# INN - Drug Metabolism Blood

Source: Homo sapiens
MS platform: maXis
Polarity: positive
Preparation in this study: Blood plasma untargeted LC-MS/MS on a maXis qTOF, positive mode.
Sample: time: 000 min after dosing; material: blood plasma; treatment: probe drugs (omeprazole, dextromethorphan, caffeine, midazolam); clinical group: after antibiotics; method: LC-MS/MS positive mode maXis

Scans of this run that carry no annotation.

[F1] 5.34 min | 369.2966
big peaks [> 33 %]: 369.296 | mid-size peaks [8–33 %]: 80.950 234.120 264.980 331.258 | small peaks [≤ 8 %]: 268.301 303.826 311.158 322.786 339.170 367.238

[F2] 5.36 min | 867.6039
big peaks [> 33 %]: 867.603 | mid-size peaks [8–33 %]: 389.972 695.541 717.383 864.532 866.095 | small peaks [≤ 8 %]: 146.121 176.996 184.072 189.772 317.128 437.215 534.586 728.802

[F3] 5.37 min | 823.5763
big peaks [> 33 %]: 823.573 | mid-size peaks [8–33 %]: 184.072 | small peaks [≤ 8 %]: 286.820 389.984 421.095 451.291 485.108 622.201 683.003 707.869 780.365 786.972 820.115 820.629

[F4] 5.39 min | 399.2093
big peaks [> 33 %]: 399.210 | mid-size peaks [8–33 %]: 115.963 175.968 279.227 295.164 367.066 379.313 397.294 | small peaks [≤ 8 %]: 141.033 362.749 397.229

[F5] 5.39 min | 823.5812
big peaks [> 33 %]: 184.072 823.584 | mid-size peaks [8–33 %]: 357.136 610.444 739.476 768.119 779.083 817.748 820.577 820.608 820.651 821.578 821.658 822.059

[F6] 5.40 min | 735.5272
big peaks [> 33 %]: 184.072 735.522 | small peaks [≤ 8 %]: 90.978 124.997 129.055 164.108 185.073 271.113 492.380 548.806 713.457 732.822 732.888 733.139

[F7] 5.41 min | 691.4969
big peaks [> 33 %]: 691.497 | small peaks [≤ 8 %]: 115.117 173.990 200.139 253.036 299.256 491.381 523.360 549.993 551.173 588.363 659.464 670.308 688.466

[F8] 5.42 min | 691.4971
big peaks [> 33 %]: 691.497 | small peaks [≤ 8 %]: 113.137 184.076 273.009 338.283 342.765 359.284 395.197 478.326 596.347 688.448 689.287 689.484 689.602

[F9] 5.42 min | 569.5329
big peaks [> 33 %]: 569.534 | small peaks [≤ 8 %]: 123.117 239.232 282.295 311.312 314.293 401.138 535.338 551.529 552.526 566.565 567.355 567.401 567.587

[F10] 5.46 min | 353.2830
big peaks [> 33 %]: 99.065 331.303 | mid-size peaks [8–33 %]: 75.027 117.074 127.091 131.086 189.004 203.024 242.053 309.914 331.168 338.307 349.311 351.177

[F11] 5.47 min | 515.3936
big peaks [> 33 %]: 515.392 | small peaks [≤ 8 %]: 235.136 239.234 257.247 283.264 457.258 479.241 480.327 481.313 512.501 512.923 513.342 513.392 513.512

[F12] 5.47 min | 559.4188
big peaks [> 33 %]: 559.414 | mid-size peaks [8–33 %]: 339.248 | small peaks [≤ 8 %]: 140.054 184.895 281.256 304.234 337.237 337.822 501.735 545.416 556.355 557.225 557.458 557.692

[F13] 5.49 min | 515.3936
big peaks [> 33 %]: 515.391 | small peaks [≤ 8 %]: 131.002 179.145 239.232 256.266 283.263 387.275 429.239 476.215 485.202 501.392 512.505 513.360 513.504

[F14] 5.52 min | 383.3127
big peaks [> 33 %]: 383.313 | mid-size peaks [8–33 %]: 338.345 381.304 | small peaks [≤ 8 %]: 195.043 213.021 213.049 230.031 283.111 303.311 309.778 339.173 359.185 363.323 381.149

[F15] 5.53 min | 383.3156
big peaks [> 33 %]: 381.297 383.314 | mid-size peaks [8–33 %]: 338.339 | small peaks [≤ 8 %]: 105.075 150.987 170.155 173.013 192.997 295.154 324.258 359.183 379.918 381.206 381.392

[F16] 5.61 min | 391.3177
big peaks [> 33 %]: 391.318 | mid-size peaks [8–33 %]: 80.951 151.093 165.164 236.746 237.192 282.131 353.110 368.292 372.316 375.136 | small peaks [≤ 8 %]: 332.116 335.222 389.191

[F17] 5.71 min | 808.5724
big peaks [> 33 %]: 184.073 | small peaks [≤ 8 %]: 185.079 625.524 749.509

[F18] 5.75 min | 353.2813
big peaks [> 33 %]: 331.299 | mid-size peaks [8–33 %]: 77.004 86.050 94.041 129.072 182.974 183.064 235.127 285.007 296.282 315.294 324.146 335.270 351.317

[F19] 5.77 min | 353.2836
big peaks [> 33 %]: 353.279 | mid-size peaks [8–33 %]: 331.299 | small peaks [≤ 8 %]: 75.033 109.100 113.055 115.058 125.073 129.066 145.102 285.259 313.279 314.297 324.101 351.217

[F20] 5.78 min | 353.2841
big peaks [> 33 %]: 353.280 | mid-size peaks [8–33 %]: 117.072 295.287 331.299 | small peaks [≤ 8 %]: 131.088 149.097 263.158 311.094 313.289 332.301 350.315 351.256 351.283 351.359

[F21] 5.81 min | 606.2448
big peaks [> 33 %]: 309.122 606.249 | mid-size peaks [8–33 %]: 277.130 283.261 310.120 321.111 339.245 533.216 603.470 603.516 604.459 | small peaks [≤ 8 %]: 135.102 309.078 562.269

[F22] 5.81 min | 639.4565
big peaks [> 33 %]: 639.462 | mid-size peaks [8–33 %]: 359.212 361.223 637.441 637.496 | small peaks [≤ 8 %]: 184.073 200.140 223.861 308.110 342.308 360.217 362.247 583.169 636.450

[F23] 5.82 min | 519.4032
big peaks [> 33 %]: 239.160 | mid-size peaks [8–33 %]: 240.168 303.230 517.412 519.401 | small peaks [≤ 8 %]: 226.913 236.236 239.054 240.137 348.929 370.048 441.327 517.208 517.307

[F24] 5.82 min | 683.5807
big peaks [> 33 %]: 353.284 354.289 | mid-size peaks [8–33 %]: 603.439 641.190 642.202 652.220 | small peaks [≤ 8 %]: 209.076 244.842 372.291 497.232 600.376 608.397 651.204 680.433

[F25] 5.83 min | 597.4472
big peaks [> 33 %]: 577.479 595.431 597.448 | mid-size peaks [8–33 %]: 221.188 391.355 405.366 429.163 435.347 559.468 560.479 561.489 578.483 594.485 595.590

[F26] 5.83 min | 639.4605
big peaks [> 33 %]: 639.456 | mid-size peaks [8–33 %]: 237.093 339.223 353.284 357.203 359.212 360.223 361.224 463.226 560.414 568.137 606.365 637.441 637.499

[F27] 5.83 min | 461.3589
big peaks [> 33 %]: 461.359 | mid-size peaks [8–33 %]: 343.191 | small peaks [≤ 8 %]: 158.996 176.950 178.054 217.206 229.058 371.225 395.233 397.229 400.236 401.241 458.286 459.345

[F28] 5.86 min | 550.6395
big peaks [> 33 %]: 161.132 219.043 237.190 279.232 311.122 364.171 380.904 455.034 469.214 471.357 491.367 503.415 534.463 548.440

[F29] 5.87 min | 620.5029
big peaks [> 33 %]: 617.476 618.476 620.497 | mid-size peaks [8–33 %]: 337.232 339.252 340.257 415.974 477.996 539.999 540.991 558.024 617.333 | small peaks [≤ 8 %]: 267.943 393.963

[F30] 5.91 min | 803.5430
big peaks [> 33 %]: 184.071 413.267 | mid-size peaks [8–33 %]: 146.983 414.270 603.536 625.515 749.512 750.511 | small peaks [≤ 8 %]: 185.074 227.086 415.258 465.256 626.534 801.831
